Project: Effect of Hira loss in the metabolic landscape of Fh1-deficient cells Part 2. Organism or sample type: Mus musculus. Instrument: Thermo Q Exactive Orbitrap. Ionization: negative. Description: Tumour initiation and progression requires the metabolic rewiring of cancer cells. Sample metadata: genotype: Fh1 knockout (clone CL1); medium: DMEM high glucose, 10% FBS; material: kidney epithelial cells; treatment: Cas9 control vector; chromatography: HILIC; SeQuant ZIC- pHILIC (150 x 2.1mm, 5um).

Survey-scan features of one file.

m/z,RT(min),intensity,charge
295.034,4.26,1.2e5,-
460.195,4.26,8.1e4,-
130.083,4.28,4.6e5,-
280.063,4.28,3.1e5,-
80.965,4.28,3.1e5,-
368.108,4.28,2.2e5,-
130.095,4.28,2.1e5,-
112.986,4.28,1.5e5,-
130.047,4.28,1.2e5,-
130.104,4.28,9.8e4,-
331.151,4.28,8.3e4,-
98.025,4.30,7.6e5,-
490.148,4.30,5.7e5,-
140.072,4.30,4.2e5,-
227.961,4.30,3.8e5,-
641.173,4.30,2.1e5,1
247.994,4.30,1.9e5,-
265.148,4.30,1.3e5,-
135.971,4.30,1.1e5,-
129.032,4.32,7.0e5,-
102.064,4.32,5.2e5,-
701.237,4.32,1.8e5,-
126.905,4.32,1.6e5,-
482.176,4.32,1.5e5,-
299.007,4.32,1.1e5,-
422.219,4.32,8.2e4,-
128.042,4.34,4.8e5,-
129.056,4.34,4.1e5,-
430.085,4.34,4.0e5,1
366.167,4.34,3.9e5,-
302.001,4.34,2.4e5,-
533.231,4.34,2.1e5,1
128.054,4.34,2.0e5,-
226.012,4.34,1.6e5,-
160.062,4.34,1.5e5,-
218.103,4.34,1.3e5,-
93.019,4.34,1.1e5,-
173.082,4.34,1.0e5,-
346.126,4.34,8.9e4,-
102.020,4.34,8.4e4,-
150.017,4.36,5.5e5,-
128.020,4.36,4.2e5,-
128.052,4.36,3.1e5,-
128.017,4.36,2.8e5,-
128.025,4.36,2.5e5,-
128.047,4.36,2.4e5,-
189.088,4.36,2.3e5,-
428.171,4.36,1.3e5,-
203.067,4.36,9.3e4,-
399.019,4.36,9.1e4,-
581.109,4.36,8.6e4,-
128.031,4.38,9.6e5,-
169.066,4.38,9.4e4,-
215.104,4.38,7.8e4,-
130.051,4.40,1.2e5,-
510.246,4.40,7.6e4,-
340.127,4.42,2.6e5,-
140.986,4.42,1.7e5,-
294.120,4.42,1.6e5,-
112.024,4.42,7.8e4,-
199.134,4.45,1.1e5,-
237.092,4.45,8.7e4,-
343.126,4.47,2.4e5,1
165.077,4.47,1.4e5,-
341.119,4.47,9.9e4,-
301.042,4.49,1.4e5,-
85.030,4.51,6.1e5,-
317.079,4.51,3.6e5,-
144.030,4.51,3.4e5,-
116.072,4.51,3.0e5,-
190.010,4.51,1.3e5,-
209.032,4.51,1.0e5,-
298.141,4.51,9.2e4,-
297.071,4.53,1.3e5,-
128.022,4.53,1.1e5,-
174.041,4.53,1.1e5,-
212.018,4.53,7.7e4,-
328.156,4.55,1.1e5,-
253.050,4.55,9.9e4,-
178.072,4.57,2.6e5,-
282.252,4.57,8.2e4,-
130.051,4.59,1.8e5,-
342.135,4.59,1.2e5,-
116.007,4.59,1.0e5,-
130.105,4.59,7.6e4,-
85.030,4.61,5.4e5,-
130.082,4.61,4.1e5,-
130.094,4.61,1.8e5,-
130.103,4.61,1.4e5,-
260.129,4.61,1.3e5,-
130.046,4.61,1.2e5,-
195.044,4.61,1.1e5,-
146.039,4.61,9.6e4,-
98.025,4.64,9.3e5,-
377.143,4.64,2.5e5,-
130.073,4.64,1.9e5,-
71.014,4.64,1.6e5,-
355.098,4.64,1.2e5,-
130.047,4.64,1.0e5,-
341.175,4.64,9.3e4,-
